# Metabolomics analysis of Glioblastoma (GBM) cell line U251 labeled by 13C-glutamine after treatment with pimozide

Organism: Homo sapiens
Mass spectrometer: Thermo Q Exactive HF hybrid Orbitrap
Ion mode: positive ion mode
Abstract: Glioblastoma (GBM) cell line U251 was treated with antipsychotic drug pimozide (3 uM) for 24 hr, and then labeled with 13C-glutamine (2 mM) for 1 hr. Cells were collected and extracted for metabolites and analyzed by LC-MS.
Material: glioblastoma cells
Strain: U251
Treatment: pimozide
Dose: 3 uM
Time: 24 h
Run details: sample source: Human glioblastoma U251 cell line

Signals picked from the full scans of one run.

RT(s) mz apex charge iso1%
102 84.044 4.0e5 - -
102 94.065 3.2e5 - -
102 431.994 2.5e5 - -
102 525.000 2.1e5 - -
102 76.039 2.0e5 - -
102 156.138 1.2e6 - -
102 174.075 5.5e5 - -
102 126.022 3.2e5 - -
102 82.537 2.4e5 - -
103 545.980 6.3e5 - -
103 193.008 3.5e5 - -
103 290.009 9.8e5 - -
103 333.972 2.1e5 - -
103 171.076 2.0e5 - -
103 311.991 4.9e5 - -
103 97.065 4.1e5 - -
103 137.071 3.3e5 - -
103 137.076 3.2e5 - -
103 151.070 2.2e5 - -
103 116.098 4.2e5 - -
103 113.746 1.8e5 - -
104 118.065 2.4e5 - -
104 115.088 1.0e6 - -
104 529.984 4.4e5 - -
104 421.258 2.1e5 - -
104 551.966 1.8e5 - -
104 96.081 1.0e6 - -
104 79.054 2.2e5 - -
104 249.157 2.0e5 - -
104 196.057 3.2e5 - -
104 138.906 2.4e5 - -
104 399.245 2.2e5 - -
104 137.065 2.0e5 - -
104 64.016 3.5e5 - -
105 164.930 4.6e5 - -
105 567.959 2.3e5 - -
105 162.050 2.1e5 - -
105 196.865 2.0e5 - -
105 82.945 1.0e6 - -
105 142.948 7.7e5 - -
105 96.922 4.1e5 - -
105 216.922 2.9e5 - -
105 126.066 2.8e5 - -
105 377.232 2.3e5 - -
105 450.018 1.9e5 - -
105 69.045 4.3e5 - -
105 213.146 3.2e5 - -
105 197.041 2.7e5 - -
105 226.951 2.6e5 - -
105 158.964 2.8e5 - -
106 324.058 2.1e5 - -
107 144.048 3.1e5 - -
108 316.938 1.9e5 - -
108 74.060 4.5e5 - -
108 189.087 3.0e5 - -
108 99.055 1.8e5 - -
108 70.065 4.9e5 - -
108 240.008 3.3e5 - -
108 96.081 2.6e5 - -
108 259.113 2.1e5 - -
108 158.081 1.8e5 - -
109 258.980 4.8e5 - -
109 242.015 4.2e5 - -
109 220.032 3.4e5 - -
109 215.016 1.2e6 - -
109 241.011 1.2e6 - -
109 219.030 8.4e5 - -
109 262.993 3.4e5 - -
109 252.972 2.0e5 - -
109 218.026 2.6e5 - -
109 432.238 2.1e5 - -
109 76.039 1.8e5 - -
110 79.021 3.9e5 - -
110 229.118 2.0e5 - -
110 200.048 2.0e5 - -
110 131.118 4.5e5 - -
110 432.278 2.2e5 1 25
112 388.253 2.8e5 1 20
112 82.945 6.1e5 - -
114 344.227 3.8e5 1 15
114 157.083 7.1e5 - -
114 82.945 5.9e5 - -
114 88.039 1.9e5 - -
115 82.945 6.2e5 - -
115 84.081 4.6e5 - -
115 135.003 7.4e5 - -
115 60.081 3.7e5 - -
116 79.021 2.8e5 - -
117 79.021 2.8e5 - -
117 300.201 5.0e5 - -
121 239.149 9.8e5 1 11
121 256.175 5.1e5 - -
121 261.131 2.2e5 - -
123 243.206 2.2e5 - -
123 82.945 4.4e5 - -
123 79.021 4.8e5 - -
123 130.159 6.0e5 - -
125 217.104 7.8e5 - -
125 69.045 4.1e5 - -
125 212.149 2.8e5 - -
126 134.044 2.1e5 - -
126 291.082 3.9e5 - -
127 129.052 1.0e6 1 5
128 313.064 2.4e5 - -
128 255.158 2.6e5 1 13
128 167.092 8.0e5 - -
128 272.185 2.8e5 1 16
128 255.097 2.2e5 - -
129 430.388 1.9e5 - -
129 144.065 2.4e5 - -
129 166.049 1.8e5 - -
129 81.017 1.8e5 - -
130 109.101 4.5e5 1 8
130 195.099 8.9e5 1 10
130 155.106 2.8e5 1 14
130 173.117 2.1e5 - -
130 194.022 2.2e5 - -
131 185.128 2.8e5 - -
131 402.357 2.7e5 1 25
131 277.140 2.2e5 - -
131 215.128 2.3e5 - -
131 181.083 3.8e5 - -
132 251.125 1.8e5 - -
132 241.068 4.1e5 - -
132 387.193 3.6e5 1 21
132 235.094 3.5e5 1 11
132 107.049 2.4e5 - -
132 95.085 2.3e5 - -
132 237.109 3.4e5 - -
132 230.138 1.9e5 - -
132 404.219 1.8e5 - -
132 239.068 1.8e5 - -
132 216.159 4.0e5 1 13
132 261.052 3.0e5 1 9
132 201.112 2.5e5 - -
132 218.139 2.4e5 - -
132 239.089 2.4e5 - -
132 245.078 1.5e6 1 14
132 168.123 1.2e6 1 6
132 189.052 3.7e5 - -
132 267.060 3.5e5 - -
132 183.101 3.2e5 - -
132 205.086 1.9e5 - -
132 187.096 2.4e5 - -
133 202.144 2.6e5 - -
133 141.091 2.1e5 - -
133 359.167 1.9e5 - -
133 209.078 9.3e5 - -
133 169.086 5.2e5 1 11
133 294.203 7.9e5 1 18
133 198.052 7.8e5 - -
133 254.211 7.2e5 1 15
133 203.008 4.1e5 - -
133 225.052 2.5e5 - -
133 310.177 1.9e5 1 29
133 403.194 2.8e5 1 20
133 91.054 2.7e5 - -
133 361.125 2.3e5 - -
133 299.146 3.3e5 1 18
133 190.107 1.8e5 - -
133 152.054 5.7e5 - -
133 258.206 5.5e5 1 16
133 280.188 2.8e5 1 12
133 147.055 2.0e5 - -
134 240.195 3.2e5 1 9
134 124.052 2.1e5 - -
134 345.151 3.1e5 1 17
134 104.053 5.6e5 - -
134 124.087 2.3e5 - -
135 302.243 4.2e5 - -
135 283.150 9.1e5 - -
135 510.359 8.6e5 1 22
135 284.144 4.5e5 - -
135 228.186 4.5e5 - -
135 487.374 4.3e5 - -
135 359.253 4.1e5 1 21
135 181.159 3.6e5 - -
135 379.245 3.3e5 1 16
135 361.269 2.6e5 1 18
135 63.707 2.2e5 - -
135 124.112 1.8e5 - -
136 275.232 1.2e6 1 15
136 208.169 5.3e5 - -
136 245.175 2.7e5 - -
136 375.259 2.0e5 1 16
136 288.154 2.0e5 - -
136 209.153 1.8e5 - -
136 88.112 2.2e5 - -
136 180.174 1.0e6 1 15
136 246.196 8.2e5 1 11
136 268.178 4.2e5 - -
136 74.096 3.3e5 - -
136 163.148 4.2e5 - -
136 487.276 3.6e5 1 35
136 364.270 1.8e5 - -
136 155.974 6.3e5 - -
137 197.000 2.5e5 - -
137 69.045 4.4e5 - -
137 173.985 2.0e5 - -
137 158.117 3.5e5 1 6
138 79.021 4.1e5 - -
138 243.087 3.1e5 - -
140 266.074 4.1e5 1 11
140 148.023 2.5e5 - -
140 160.075 4.2e5 - -
141 100.021 3.1e5 - -
141 147.030 3.1e5 - -
142 282.119 1.4e6 - -
142 250.037 1.9e5 - -
142 256.086 3.0e5 - -
143 255.054 2.5e5 - -
144 124.096 4.3e5 - -
144 107.070 3.3e5 - -
144 84.044 4.0e5 - -
144 481.323 2.0e5 - -
144 184.169 4.0e5 - -
144 166.159 3.5e5 - -
144 261.217 2.4e5 - -
145 351.140 2.0e5 1 17
145 188.128 1.8e5 - -
145 255.119 2.6e5 - -
145 152.143 5.2e5 1 7
145 135.116 2.5e5 - -
145 170.154 7.2e5 1 12
145 453.292 2.3e5 1 25
145 365.209 1.9e5 1 20
146 247.201 3.0e5 1 21
146 180.138 2.2e5 - -
146 153.127 2.1e5 - -
146 84.081 4.2e5 - -
147 69.045 4.2e5 - -
147 74.096 3.3e5 - -
147 244.154 3.1e5 - -
147 405.208 2.2e5 1 26
147 102.127 7.5e5 - -
147 217.106 4.9e5 1 11
147 374.036 2.9e5 - -
147 235.117 2.5e5 - -
147 252.143 2.3e5 - -
147 273.073 3.1e5 1 8
148 333.082 2.0e5 - -
148 352.054 1.0e6 - -
148 357.071 7.6e5 - -
148 332.067 2.7e5 - -
148 258.278 2.5e5 - -
148 353.058 1.8e5 - -
148 312.104 8.7e5 - -
148 337.084 2.2e5 - -
149 331.075 8.0e5 - -
149 351.062 4.6e5 - -
149 336.091 3.1e5 - -
149 236.167 2.2e5 - -
150 334.085 1.9e5 - -
150 311.101 9.6e5 - -
150 620.189 3.0e5 - -
150 179.048 2.8e5 - -
150 77.646 2.6e5 - -
150 379.053 2.2e5 - -
150 642.171 2.0e5 - -
151 346.046 6.6e5 - -
151 77.646 2.4e5 - -
151 184.133 6.1e5 1 10
151 202.144 3.9e5 - -
152 224.126 8.0e5 1 10
153 90.055 1.8e5 - -
154 258.169 3.8e5 1 16
154 230.247 2.3e5 - -
154 139.050 3.5e5 - -
156 241.079 4.8e5 - -
156 280.151 3.6e5 1 17
156 132.065 1.9e5 - -
156 90.976 4.9e5 - -
156 74.060 4.1e5 - -
157 80.948 3.8e5 - -
157 141.958 2.8e5 - -
157 168.065 1.2e6 - -
158 182.985 2.6e5 - -
158 215.016 1.8e5 - -
158 80.948 3.9e5 - -
159 462.234 3.0e5 1 30
159 203.138 1.8e5 - -
160 74.060 3.8e5 - -
160 74.096 3.3e5 - -
162 158.154 1.2e6 - -
162 361.182 2.1e5 - -
163 152.070 9.6e5 - -
163 219.097 3.5e5 - -
164 157.079 2.9e5 - -
165 138.066 3.4e5 - -
168 213.073 2.8e5 - -
169 344.090 1.1e6 - -
170 84.081 3.4e5 - -
170 125.071 3.3e5 - -
170 157.097 2.8e5 - -
170 121.039 1.9e5 - -
172 97.039 4.3e5 - -
173 226.180 2.4e5 - -
173 74.060 3.6e5 - -
174 80.948 2.9e5 - -
174 60.081 2.0e5 - -
175 84.081 2.9e5 - -
175 74.060 3.5e5 - -
175 160.108 2.8e5 - -
175 274.273 1.8e5 1 21
175 69.045 4.4e5 - -
175 80.948 3.0e5 - -
175 228.026 2.1e5 - -
176 130.050 6.3e5 - -
176 212.053 1.2e6 - -
176 190.071 8.5e5 - -
179 80.948 2.9e5 - -
179 84.081 2.6e5 - -
179 74.060 3.7e5 - -
180 170.117 1.1e6 - -
180 142.122 2.7e5 - -
180 188.128 6.8e5 - -
180 242.641 6.0e5 1 5
180 84.081 3.2e5 - -
181 226.084 2.1e5 - -
181 210.110 1.1e6 - -
181 291.082 2.2e5 1 13
181 228.097 1.8e5 - -
182 80.948 2.6e5 - -
184 80.948 2.4e5 - -
184 262.128 5.4e5 - -
184 74.060 3.2e5 - -
185 74.060 3.2e5 - -
189 608.088 6.4e5 - -
190 218.138 2.6e5 - -
198 198.148 2.0e5 - -
199 80.948 2.3e5 - -
201 74.060 3.3e5 - -
204 203.183 3.8e5 - -
207 344.090 7.2e5 1 16
210 175.119 2.8e5 - -
210 630.068 2.3e5 - -
211 176.065 6.4e5 - -
211 69.070 8.3e5 - -
211 154.084 1.8e5 - -
211 146.165 2.0e5 - -
211 134.106 4.9e5 - -
212 203.223 2.9e5 - -
212 181.026 2.6e5 - -
212 550.410 2.2e5 - -
213 74.060 3.7e5 - -
213 229.202 1.9e5 - -
214 204.063 6.4e5 1 11
214 226.045 4.6e5 - -
215 137.079 6.9e5 - -
215 95.049 6.3e5 - -
215 166.058 8.3e5 - -
215 220.037 3.7e5 - -
216 147.044 1.4e6 1 10
216 190.071 4.6e5 - -
216 91.054 7.8e5 1 8
216 132.066 2.1e5 - -
217 121.064 2.4e5 - -
217 184.086 4.6e5 - -
217 121.039 2.8e5 - -
217 139.050 3.1e5 - -
217 166.071 1.8e5 - -
217 228.027 2.1e5 - -
218 212.053 9.1e5 1 9
218 503.150 7.7e5 - -
218 258.109 6.1e5 - -
218 222.112 2.1e5 - -
219 221.092 2.6e5 - -
219 304.065 5.9e5 1 15
219 61.028 7.0e5 - -
219 366.040 5.6e5 - -
220 665.126 2.0e5 - -
220 360.032 4.1e5 - -
221 453.171 4.4e5 1 22
222 138.066 6.8e5 - -
222 388.022 2.8e5 - -
222 96.055 1.9e5 - -
223 191.164 4.1e5 - -
224 134.060 3.8e5 - -
225 69.045 4.6e5 - -
225 172.086 2.0e5 - -
225 248.149 3.0e5 - -
228 279.091 1.8e5 - -
230 154.084 2.8e5 - -
231 550.410 1.8e5 - -
231 176.065 8.1e5 1 5
231 419.315 4.5e5 1 28
232 74.060 3.5e5 - -
232 134.106 6.8e5 - -
234 305.097 5.0e5 - -
235 327.079 1.8e5 - -
235 69.070 6.5e5 - -
236 332.188 2.5e5 - -
236 262.128 6.5e5 - -
239 432.235 2.1e5 - -
240 144.982 2.6e5 - -
240 188.128 2.7e5 - -
242 319.222 2.1e5 - -
242 210.110 3.2e5 - -
243 133.099 3.0e5 - -
247 283.114 1.8e5 - -
